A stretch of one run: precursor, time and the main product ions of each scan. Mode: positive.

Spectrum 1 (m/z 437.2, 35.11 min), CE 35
156.2 (6), 206.0 (3), 221.1 (10), 249.1 (52), 251.2 (8), 263.2 (4), 264.2 (7), 267.1 (42), 290.3 (5), 306.2 (3), 321.3 (2), 322.1 (4), 323.0 (5), 324.2 (21), 336.2 (2), 343.0 (5), 352.3 (7), 375.3 (2), 391.1 (8), 392.3 (8), 393.0 (7), 398.8 (2), 401.1 (4), 409.2 (73), 417.0 (3), 419.1 (100), 420.3 (7), 436.9 (5)

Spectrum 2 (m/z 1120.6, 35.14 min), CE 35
551.5 (8), 664.3 (6), 761.4 (5), 765.5 (8), 779.4 (9), 821.3 (5), 860.5 (12), 861.5 (7), 878.4 (26), 890.4 (8), 893.4 (5), 906.8 (5), 971.0 (5), 989.4 (15), 990.5 (6), 991.6 (15), 1005.7 (8), 1007.4 (60), 1021.7 (12), 1074.6 (8), 1075.7 (11), 1076.5 (7), 1084.6 (7), 1085.6 (15), 1092.7 (39), 1101.8 (30), 1102.6 (100), 1103.6 (64)

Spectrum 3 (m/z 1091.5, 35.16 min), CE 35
386.5 (10), 403.2 (20), 516.4 (23), 557.3 (10), 663.5 (18), 672.1 (17), 689.4 (13), 763.3 (10), 774.1 (14), 774.8 (13), 786.7 (10), 791.6 (13), 839.5 (12), 840.4 (19), 856.4 (10), 857.4 (38), 874.5 (40), 894.1 (13), 910.7 (21), 911.5 (22), 920.5 (12), 927.6 (21), 928.4 (24), 945.4 (38), 1056.7 (17), 1072.7 (46), 1073.6 (63), 1074.5 (100)

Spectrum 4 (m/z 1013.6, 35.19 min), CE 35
552.0 (5), 566.2 (6), 584.4 (5), 610.4 (13), 623.5 (7), 641.2 (9), 665.4 (5), 667.4 (6), 679.3 (5), 694.4 (7), 712.4 (22), 726.4 (13), 736.3 (12), 754.4 (13), 780.4 (6), 790.5 (6), 801.5 (5), 806.8 (7), 807.5 (33), 808.6 (7), 825.4 (100), 864.5 (16), 882.4 (39), 977.0 (6), 977.7 (5), 994.3 (12), 995.0 (14), 995.7 (42)

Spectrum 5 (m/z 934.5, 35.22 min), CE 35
464.3 (12), 898.5 (6), 899.5 (4), 916.5 (77), 917.5 (100)

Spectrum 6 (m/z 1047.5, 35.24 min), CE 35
363.3 (4), 420.3 (11), 427.2 (3), 446.2 (7), 464.3 (100), 469.4 (3), 560.3 (3), 561.9 (4), 579.4 (7), 661.4 (4), 678.5 (3), 771.4 (3), 789.6 (6), 806.4 (5), 985.6 (9), 987.6 (4), 994.6 (4), 995.8 (3), 999.6 (6), 1003.0 (8), 1003.6 (37), 1011.8 (9), 1012.6 (21), 1013.5 (11), 1017.7 (7), 1028.8 (15), 1029.7 (66), 1030.7 (26)

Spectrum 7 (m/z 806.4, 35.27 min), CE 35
464.3 (22), 691.8 (2), 744.3 (3), 762.2 (3), 769.6 (3), 770.5 (5), 771.5 (4), 787.6 (25), 788.5 (100), 789.4 (53)

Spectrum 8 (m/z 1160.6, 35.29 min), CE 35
363.2 (3), 420.3 (10), 446.4 (5), 464.3 (87), 565.4 (4), 579.2 (8), 582.4 (4), 780.4 (4), 806.5 (4), 867.4 (4), 899.5 (4), 916.6 (5), 917.4 (8), 934.5 (4), 968.5 (3), 1047.7 (4), 1098.7 (7), 1112.7 (9), 1116.1 (9), 1116.8 (42), 1118.4 (4), 1124.4 (8), 1125.6 (19), 1130.6 (11), 1133.3 (10), 1142.0 (26), 1142.7 (100), 1143.7 (27)

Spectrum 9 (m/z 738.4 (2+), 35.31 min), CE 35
316.2 (35), 363.2 (16), 429.1 (36), 464.3 (45), 542.4 (18), 579.4 (65), 580.7 (20), 666.4 (11), 670.4 (12), 678.4 (47), 694.7 (11), 702.1 (12), 719.8 (42), 720.7 (85), 721.5 (23), 728.7 (10), 729.5 (12), 798.4 (11), 806.5 (71), 897.4 (26), 916.6 (13), 917.6 (20), 934.5 (100), 935.5 (10), 1012.5 (17), 1047.6 (56), 1160.7 (74), 1161.8 (13)

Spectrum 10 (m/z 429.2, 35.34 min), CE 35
240.1 (3), 252.1 (5), 258.1 (7), 282.1 (4), 298.2 (4), 299.2 (3), 300.2 (13), 301.2 (4), 316.0 (100), 334.9 (4), 341.0 (28), 358.1 (3), 358.9 (2), 382.2 (2), 383.2 (6), 384.2 (7), 385.1 (8), 386.1 (2), 393.0 (5), 394.2 (6), 399.1 (2), 401.1 (6), 409.0 (4), 410.3 (11), 411.1 (49), 412.1 (40), 429.0 (3)

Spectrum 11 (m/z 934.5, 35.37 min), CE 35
464.4 (12), 856.6 (2), 898.4 (7), 899.6 (5), 916.5 (85), 917.5 (100)

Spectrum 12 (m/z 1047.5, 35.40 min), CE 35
370.3 (4), 420.3 (14), 446.3 (8), 464.3 (100), 562.4 (4), 579.4 (4), 685.4 (4), 789.3 (5), 806.5 (5), 910.9 (4), 932.7 (7), 985.5 (8), 987.8 (5), 995.4 (4), 999.5 (7), 1002.5 (4), 1003.7 (39), 1005.7 (4), 1010.5 (4), 1011.6 (11), 1012.6 (17), 1013.5 (13), 1015.2 (4), 1017.7 (6), 1027.0 (5), 1028.6 (18), 1029.6 (73), 1030.7 (28)

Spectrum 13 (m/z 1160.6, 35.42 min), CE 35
420.3 (8), 446.3 (5), 447.4 (4), 464.3 (91), 600.3 (4), 806.5 (4), 899.5 (5), 917.6 (4), 932.5 (5), 934.6 (8), 968.2 (6), 1098.5 (8), 1100.6 (8), 1112.8 (9), 1113.8 (4), 1114.6 (6), 1116.2 (15), 1116.9 (42), 1118.6 (5), 1123.7 (4), 1124.5 (8), 1125.8 (7), 1126.8 (4), 1129.0 (4), 1130.4 (8), 1141.4 (10), 1142.7 (100), 1143.8 (40)

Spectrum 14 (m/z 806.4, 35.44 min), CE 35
464.3 (21), 557.4 (4), 692.1 (3), 728.4 (3), 744.4 (2), 746.5 (2), 762.1 (3), 769.7 (3), 770.6 (7), 771.5 (5), 784.4 (2), 787.8 (53), 788.5 (100), 789.4 (59)

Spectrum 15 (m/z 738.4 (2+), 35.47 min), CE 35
316.1 (23), 429.0 (33), 464.3 (36), 514.3 (14), 542.3 (14), 579.3 (63), 623.9 (24), 670.3 (18), 678.0 (14), 678.6 (44), 694.6 (14), 701.8 (18), 708.5 (16), 711.2 (19), 714.1 (17), 719.3 (22), 720.2 (98), 721.1 (77), 722.8 (25), 729.0 (28), 806.4 (73), 897.6 (18), 917.5 (24), 934.5 (100), 1012.6 (28), 1047.7 (61), 1160.7 (78), 1161.7 (15)

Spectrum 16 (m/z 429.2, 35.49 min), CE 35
212.1 (5), 229.0 (10), 240.0 (5), 252.1 (9), 258.1 (4), 282.1 (7), 298.1 (5), 300.1 (16), 301.2 (5), 315.5 (19), 316.2 (100), 341.0 (59), 357.2 (6), 358.6 (8), 366.9 (5), 374.5 (4), 382.3 (5), 383.3 (9), 384.3 (13), 385.1 (15), 386.2 (5), 393.3 (14), 394.2 (11), 401.1 (13), 408.9 (7), 410.6 (44), 411.3 (95), 412.2 (90)

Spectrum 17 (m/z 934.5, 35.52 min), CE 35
464.3 (13), 819.9 (3), 898.6 (8), 899.5 (4), 915.9 (15), 916.6 (81), 917.5 (100)

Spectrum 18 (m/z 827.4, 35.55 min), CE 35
262.2 (13), 288.0 (19), 375.1 (30), 407.1 (18), 425.0 (13), 435.2 (28), 453.2 (13), 477.3 (15), 503.3 (16), 520.4 (18), 521.3 (16), 522.3 (23), 538.4 (27), 548.3 (35), 550.3 (16), 565.7 (14), 566.5 (29), 608.9 (13), 609.5 (52), 663.4 (22), 680.3 (13), 681.3 (50), 713.0 (26), 791.2 (27), 792.4 (13), 807.9 (22), 808.9 (100), 809.8 (83)

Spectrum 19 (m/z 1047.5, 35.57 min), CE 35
363.2 (5), 420.3 (15), 446.4 (9), 464.3 (100), 562.4 (5), 788.5 (5), 789.4 (5), 806.6 (7), 837.4 (5), 925.0 (9), 932.8 (6), 985.7 (10), 986.6 (6), 987.6 (5), 994.8 (6), 995.5 (5), 999.6 (5), 1000.7 (7), 1003.5 (46), 1005.5 (7), 1010.7 (4), 1011.6 (11), 1012.6 (28), 1013.6 (10), 1017.6 (10), 1028.6 (25), 1029.6 (90), 1030.6 (41)

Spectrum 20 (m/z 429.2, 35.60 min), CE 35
201.1 (4), 212.1 (3), 229.2 (6), 252.2 (7), 258.0 (6), 297.3 (4), 300.1 (14), 314.3 (4), 316.0 (100), 325.1 (3), 335.0 (4), 341.0 (46), 357.2 (4), 358.3 (4), 367.1 (4), 371.0 (5), 382.7 (4), 384.3 (10), 385.2 (10), 387.7 (3), 393.1 (8), 394.0 (14), 400.0 (3), 401.0 (7), 409.1 (8), 410.2 (14), 411.1 (83), 412.2 (76)

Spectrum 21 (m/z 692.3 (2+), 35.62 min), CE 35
375.4 (11), 522.3 (24), 540.2 (12), 556.2 (10), 557.3 (16), 578.1 (14), 579.2 (10), 583.7 (16), 592.4 (39), 597.9 (20), 609.3 (26), 635.0 (9), 647.8 (12), 648.5 (11), 655.8 (20), 656.4 (13), 657.2 (10), 664.1 (10), 671.7 (9), 672.9 (15), 673.9 (100), 674.7 (38), 675.5 (24), 680.4 (28), 827.5 (51), 955.6 (9), 1069.6 (23), 1183.6 (25)

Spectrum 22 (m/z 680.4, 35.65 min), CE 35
262.2 (16), 288.1 (26), 375.3 (20), 391.1 (18), 419.0 (13), 464.3 (32), 465.4 (67), 466.3 (14), 516.4 (14), 522.2 (26), 534.4 (20), 566.0 (20), 586.1 (13), 587.1 (21), 591.7 (10), 595.2 (16), 620.6 (15), 634.3 (11), 635.7 (15), 637.2 (9), 644.1 (33), 645.3 (11), 650.3 (9), 659.9 (12), 661.8 (100), 662.6 (97), 664.8 (9), 670.9 (16)

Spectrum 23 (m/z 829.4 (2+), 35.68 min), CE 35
310.2 (17), 496.2 (20), 515.1 (21), 609.3 (19), 628.3 (31), 737.5 (28), 774.6 (13), 775.3 (21), 792.6 (15), 808.9 (13), 810.2 (20), 811.1 (61), 811.9 (38), 812.6 (9), 820.4 (100), 821.1 (10), 866.4 (55), 904.4 (11), 1013.5 (65), 1126.6 (30), 1144.4 (9), 1145.5 (28), 1162.7 (12), 1255.7 (14), 1330.6 (28), 1331.5 (11), 1348.6 (13), 1415.6 (14)

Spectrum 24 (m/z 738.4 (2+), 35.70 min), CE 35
316.0 (12), 429.1 (12), 464.3 (18), 542.3 (12), 561.1 (7), 579.3 (34), 580.8 (7), 623.7 (10), 678.5 (23), 694.4 (7), 702.1 (16), 713.9 (8), 718.9 (9), 719.6 (46), 720.5 (100), 721.5 (29), 722.7 (9), 723.5 (10), 728.6 (9), 806.4 (32), 897.3 (11), 905.3 (7), 917.6 (9), 934.6 (43), 1012.5 (11), 1047.5 (24), 1160.7 (28), 1161.7 (7)

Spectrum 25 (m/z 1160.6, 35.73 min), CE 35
363.3 (6), 420.3 (12), 446.5 (7), 453.2 (6), 464.3 (100), 562.3 (6), 579.2 (12), 582.5 (7), 917.6 (8), 1046.0 (9), 1047.9 (9), 1057.2 (6), 1067.2 (6), 1073.2 (6), 1098.5 (12), 1108.3 (7), 1115.3 (9), 1116.7 (42), 1117.5 (7), 1118.5 (7), 1124.2 (15), 1125.5 (8), 1129.3 (24), 1130.4 (6), 1138.8 (7), 1142.0 (57), 1142.8 (96), 1143.6 (56)

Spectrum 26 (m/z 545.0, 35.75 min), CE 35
246.2 (3), 356.0 (83), 357.1 (5), 384.0 (100), 385.1 (5), 386.1 (7), 409.0 (3), 423.1 (3), 430.0 (3), 431.2 (9), 451.1 (5), 459.2 (3), 486.1 (3), 499.2 (5), 500.2 (6), 501.0 (10), 502.2 (3), 508.2 (3), 509.2 (11), 515.7 (4), 516.8 (4), 524.4 (4), 525.5 (14), 526.2 (18), 527.0 (65), 528.2 (7), 536.5 (3), 545.1 (4)

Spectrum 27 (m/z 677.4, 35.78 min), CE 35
232.1 (13), 257.0 (10), 303.3 (9), 375.2 (10), 400.3 (14), 404.2 (14), 417.3 (25), 418.4 (8), 446.2 (11), 472.2 (11), 489.3 (9), 555.0 (9), 562.9 (33), 583.0 (16), 584.1 (8), 591.8 (8), 630.8 (11), 633.1 (14), 639.0 (12), 641.0 (30), 641.8 (9), 642.5 (15), 649.0 (9), 657.1 (13), 658.3 (13), 659.0 (100), 659.8 (32), 660.4 (29)

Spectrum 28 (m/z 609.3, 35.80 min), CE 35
207.1 (6), 235.1 (5), 262.2 (10), 310.1 (10), 375.2 (8), 417.3 (4), 463.2 (7), 473.1 (7), 494.9 (11), 496.0 (6), 515.0 (11), 516.0 (6), 537.2 (4), 549.2 (4), 550.1 (6), 563.0 (8), 565.1 (10), 566.0 (4), 571.0 (5), 573.1 (15), 574.2 (4), 580.6 (5), 588.7 (8), 589.5 (6), 590.3 (11), 591.2 (100), 592.2 (11), 600.0 (5)

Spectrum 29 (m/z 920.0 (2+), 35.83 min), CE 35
493.3 (10), 550.3 (40), 551.2 (8), 621.4 (31), 692.4 (14), 749.4 (47), 811.4 (10), 820.0 (16), 896.6 (13), 901.8 (15), 902.6 (11), 953.5 (21), 1010.6 (31), 1054.6 (8), 1067.7 (28), 1072.6 (10), 1090.5 (8), 1124.6 (36), 1181.6 (100), 1200.6 (12), 1252.6 (68), 1253.8 (9), 1271.5 (17), 1289.6 (16), 1351.7 (9), 1438.7 (16), 1532.7 (8), 1550.7 (13)

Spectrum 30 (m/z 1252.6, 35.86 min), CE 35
543.4 (6), 550.5 (6), 557.4 (5), 604.4 (5), 614.3 (17), 671.4 (5), 675.5 (4), 685.4 (16), 732.7 (7), 742.3 (8), 749.5 (5), 761.4 (4), 799.5 (9), 875.5 (5), 946.5 (18), 953.6 (5), 1003.4 (6), 1010.5 (8), 1060.5 (10), 1067.6 (7), 1124.7 (18), 1192.5 (7), 1200.2 (4), 1210.7 (4), 1216.8 (10), 1217.6 (24), 1234.6 (100), 1235.6 (33)

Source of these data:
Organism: Homo sapiens
MS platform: Thermo LTQ XL
Study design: In-gel proteomic characterization of pooled exercise-induced sweat to deepen coverage of the sweat protein content. Pooled sweat was separated on two SDS-PAGE gels with different loading (peptide-based vs protein-based), and gel slices were analysed.
Material: sweat
Treatment: exercise on treadmill
Method: gel loaded with 175ug_Peptide
Fraction: gel slice 11
Study: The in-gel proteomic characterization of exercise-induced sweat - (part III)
